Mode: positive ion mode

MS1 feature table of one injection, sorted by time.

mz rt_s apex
379.301 945 8.3e1
661.622 945 7.3e1
411.356 945 6.8e1
597.505 945 5.7e1
432.359 945 4.3e1
642.567 946 1.4e2
481.444 946 1.3e2
624.630 946 1.2e2
662.643 946 1.2e2
487.368 946 1.1e2
498.391 946 1.0e2
282.277 946 6.0e1
584.599 946 5.0e1
393.320 946 4.5e1
384.338 946 4.4e1
727.642 946 4.3e1
511.384 946 4.0e1
457.445 946 3.7e1
519.461 946 1.3e2
543.454 946 1.2e2
489.405 946 9.1e1
475.389 946 8.6e1
406.335 946 4.5e1
469.343 946 4.3e1
499.496 947 9.6e1
649.626 947 9.2e1
613.532 947 8.7e1
434.366 947 6.8e1
471.352 947 5.5e1
687.626 947 5.3e1
413.274 947 4.3e1
351.262 947 4.1e1
445.328 947 1.3e2
623.604 947 1.2e2
479.427 947 1.2e2
635.605 947 1.1e2
658.619 947 1.0e2
684.608 947 9.9e1
391.282 947 8.6e1
663.635 947 8.5e1
408.356 947 8.0e1
421.345 947 8.0e1
425.378 947 6.8e1
472.473 947 6.0e1
420.352 947 5.4e1
149.026 947 5.2e1
353.291 947 5.1e1
355.289 947 4.5e1
526.419 948 1.4e2
516.443 948 1.4e2
545.474 948 1.2e2
505.439 948 1.2e2
487.376 948 1.1e2
477.410 948 9.3e1
682.612 948 8.7e1
459.347 948 8.3e1
433.346 948 7.4e1
666.662 948 6.5e1
707.491 948 4.1e1
610.169 948 4.0e1
678.250 948 3.9e1
644.592 948 1.5e2
559.481 948 1.3e2
621.588 948 1.3e2
595.582 948 1.2e2
545.467 948 1.1e2
664.656 948 1.0e2
647.606 948 9.8e1
437.379 948 9.5e1
611.608 948 6.8e1
500.508 948 6.1e1
486.495 948 6.1e1
363.274 948 5.8e1
365.284 948 5.6e1
678.238 948 4.5e1
626.554 949 1.4e2
631.579 949 8.5e1
597.498 949 7.6e1
141.988 949 7.6e1
394.339 949 7.3e1
460.372 949 7.3e1
407.334 949 6.0e1
409.348 949 5.7e1
352.294 949 4.2e1
660.624 949 1.5e2
490.428 949 1.5e2
702.525 949 1.2e2
609.594 949 1.1e2
436.378 949 1.1e2
501.405 949 1.0e2
503.426 949 9.7e1
670.590 949 9.5e1
514.429 949 7.6e1
426.394 949 7.6e1
744.583 949 5.4e1
747.547 949 4.7e1
102.091 949 4.5e1
384.353 949 4.4e1
683.604 949 4.1e1
341.285 949 3.8e1
